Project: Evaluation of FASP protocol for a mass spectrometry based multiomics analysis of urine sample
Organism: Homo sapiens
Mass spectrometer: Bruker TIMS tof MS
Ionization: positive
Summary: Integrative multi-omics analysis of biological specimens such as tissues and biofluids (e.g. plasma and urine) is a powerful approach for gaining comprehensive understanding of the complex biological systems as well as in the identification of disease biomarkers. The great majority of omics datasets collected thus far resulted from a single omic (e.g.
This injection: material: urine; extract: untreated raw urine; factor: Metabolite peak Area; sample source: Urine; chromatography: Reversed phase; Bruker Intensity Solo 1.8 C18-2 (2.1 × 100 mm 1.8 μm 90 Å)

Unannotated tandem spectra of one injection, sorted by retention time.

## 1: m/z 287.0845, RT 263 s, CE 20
- s (>30%): 54.034, 58.995, 121.949, 163.023, 171.083, 186.964, 200.903, 245.110, 270.081
- m (5-30%): 62.889, 71.989, 77.093, 91.860, 189.051

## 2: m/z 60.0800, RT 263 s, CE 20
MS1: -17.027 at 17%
- s (>30%): 48.821

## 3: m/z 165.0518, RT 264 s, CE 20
- s (>30%): 43.030, 59.049
- m (5-30%): 42.405, 50.729, 57.534, 69.391, 78.526, 90.392, 91.333, 94.444, 115.207, 130.132, 135.757, 142.280

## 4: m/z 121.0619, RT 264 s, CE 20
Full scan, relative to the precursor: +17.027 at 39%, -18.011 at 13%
- s (>30%): 53.038, 121.063
- m (5-30%): 68.027, 117.121

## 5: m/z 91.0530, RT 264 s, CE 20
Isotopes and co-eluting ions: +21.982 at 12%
- s (>30%): 63.025, 65.038, 91.052
- m (5-30%): 68.323, 85.831, 88.159

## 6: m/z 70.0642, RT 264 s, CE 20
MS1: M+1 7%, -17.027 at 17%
- s (>30%): 42.041, 43.053, 53.039, 68.047, 70.063
- m (5-30%): 43.247, 44.978, 55.158

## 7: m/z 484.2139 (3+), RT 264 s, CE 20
- s (>30%): 45.034, 55.018, 61.028, 69.034, 85.026, 145.046, 145.097, 203.078, 205.050, 221.089, 223.013, 326.125, 401.717, 646.345

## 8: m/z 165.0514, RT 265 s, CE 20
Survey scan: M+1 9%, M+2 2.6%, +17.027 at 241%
- s (>30%): 54.033
- m (5-30%): 49.555, 80.170, 81.936, 83.356, 91.571, 97.774, 99.825, 127.545

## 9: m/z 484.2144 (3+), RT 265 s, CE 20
- s (>30%): 82.067, 85.028, 89.060, 129.098, 152.058, 157.075, 171.071, 195.071, 222.094, 447.723, 465.237, 545.761, 564.345, 570.301

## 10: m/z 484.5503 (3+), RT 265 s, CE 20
- s (>30%): 116.067, 121.063, 145.048, 159.095, 172.089, 173.089, 222.076, 300.197, 404.691, 482.747, 523.737, 562.282, 563.766, 570.288

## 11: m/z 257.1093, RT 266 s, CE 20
- s (>30%): 44.049, 45.033, 53.038, 57.033, 125.068, 197.129, 257.107
- m (5-30%): 40.066, 43.017, 55.021, 72.081, 112.075, 168.015, 209.064

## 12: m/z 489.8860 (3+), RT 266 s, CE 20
- s (>30%): 41.039, 45.032, 56.048, 61.029, 111.091, 145.047, 145.096, 145.104, 297.211, 353.163, 410.227, 410.348, 429.201, 431.075
